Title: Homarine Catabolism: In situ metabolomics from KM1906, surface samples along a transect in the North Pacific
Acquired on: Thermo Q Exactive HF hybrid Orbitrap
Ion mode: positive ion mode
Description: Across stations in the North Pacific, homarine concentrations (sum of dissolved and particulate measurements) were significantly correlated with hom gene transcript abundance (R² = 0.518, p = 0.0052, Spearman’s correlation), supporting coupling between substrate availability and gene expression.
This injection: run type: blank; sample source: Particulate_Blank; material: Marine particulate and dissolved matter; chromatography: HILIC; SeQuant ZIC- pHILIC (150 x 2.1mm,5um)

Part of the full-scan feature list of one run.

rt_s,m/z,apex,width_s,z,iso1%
301,136.062,2.0e5,7,-,-
304,90.092,2.2e5,5,-,-
308,96.081,3.2e5,74,-,-
310,114.067,5.9e5,19,1,5
318,72.082,4.3e5,94,-,-
321,90.092,1.3e6,22,-,-
321,92.037,1.1e6,333,-,-
322,197.123,2.0e5,28,1,17
326,132.102,3.4e5,62,-,-
327,272.970,2.1e5,275,-,-
328,100.076,2.5e5,100,-,-
329,97.084,4.0e5,5,-,-
331,62.061,3.4e5,31,-,-
332,149.023,5.3e5,575,-,-
332,94.046,5.0e5,28,-,-
333,97.084,5.9e5,4,-,-
338,138.055,7.6e5,10,-,-
339,199.127,1.3e6,20,-,-
339,83.061,1.1e6,337,-,-
340,141.074,1.2e8,23,1,4
340,142.080,3.6e7,23,1,8
340,97.085,9.4e5,16,1,7
341,138.055,7.5e5,4,-,-
341,140.068,4.9e5,19,-,-
341,200.134,4.2e5,19,1,13
342,98.091,3.3e5,23,-,-
344,92.037,1.1e6,75,-,-
345,276.196,8.7e5,538,-,-
346,207.124,6.5e5,507,1,13
350,83.061,9.6e5,204,-,-
350,75.100,2.3e5,74,-,-
351,118.123,4.7e5,16,1,7
352,97.085,5.6e5,8,-,-
353,88.076,6.9e5,79,-,-
356,61.040,2.1e6,18,1,2
359,70.066,2.0e5,55,-,-
369,96.081,2.8e5,126,-,-
379,125.071,2.8e5,19,-,-
381,113.108,1.2e6,192,-,-
385,247.167,6.8e5,313,-,-
393,137.046,2.3e5,17,1,7
395,72.082,3.2e5,11,-,-
396,86.061,2.1e5,11,-,-
401,72.081,3.2e5,5,-,-
407,125.038,3.1e5,35,-,-
407,125.071,2.6e5,141,-,-
408,86.061,2.2e5,12,-,-
410,144.102,3.5e5,19,1,9
411,132.102,6.3e5,53,-,-
413,116.107,2.4e5,77,-,-
414,130.159,2.9e5,73,-,-
416,393.166,2.5e5,23,-,-
417,76.076,1.8e6,18,-,-
419,127.073,4.3e6,17,1,3
419,184.064,2.5e6,16,1,6
419,335.113,2.4e5,20,-,-
420,85.133,3.8e7,18,1,3
420,66.116,2.4e6,17,1,3
420,169.257,1.2e6,13,1,5
420,68.130,9.1e5,17,-,-
420,84.127,2.9e5,17,-,-
422,118.052,3.4e5,5,-,-
422,419.238,3.4e5,18,-,-
423,92.037,8.9e5,26,-,-
424,124.087,6.8e5,122,-,-
425,233.090,1.3e6,12,1,4
425,112.051,8.3e5,15,1,6
425,116.052,4.4e5,14,-,-
426,117.049,1.9e7,15,1,2
427,153.077,8.5e5,33,-,-
427,146.980,2.4e5,281,-,-
435,62.061,4.9e5,156,-,-
435,87.094,2.7e5,22,-,-
435,133.099,7.0e5,20,1,7
436,104.071,2.1e6,179,-,-
438,125.038,5.1e5,34,-,-
439,72.081,3.8e5,57,-,-
439,112.062,2.7e5,14,-,-
440,88.076,6.7e5,36,-,-
441,100.076,2.7e5,85,-,-
442,180.008,9.4e5,17,-,-
443,181.012,5.3e7,17,1,3
443,86.061,2.9e5,67,-,-
444,114.092,7.1e5,243,-,-
444,75.100,2.0e5,151,-,-
449,391.284,2.0e5,589,-,-
450,123.097,9.9e5,15,-,-
450,92.037,9.6e5,128,1,8
450,123.103,3.2e5,9,-,-
451,124.100,3.7e7,15,-,-
451,118.087,1.8e7,16,1,6
451,190.108,6.8e5,117,-,-
452,204.123,3.3e5,16,-,-
457,133.072,2.8e5,14,-,-
459,118.065,1.3e6,4,-,-
459,111.092,4.7e5,124,-,-
463,118.065,1.3e6,17,-,-
468,139.050,1.1e6,18,-,-
473,139.143,3.3e5,10,-,-
476,283.907,2.3e5,43,-,-
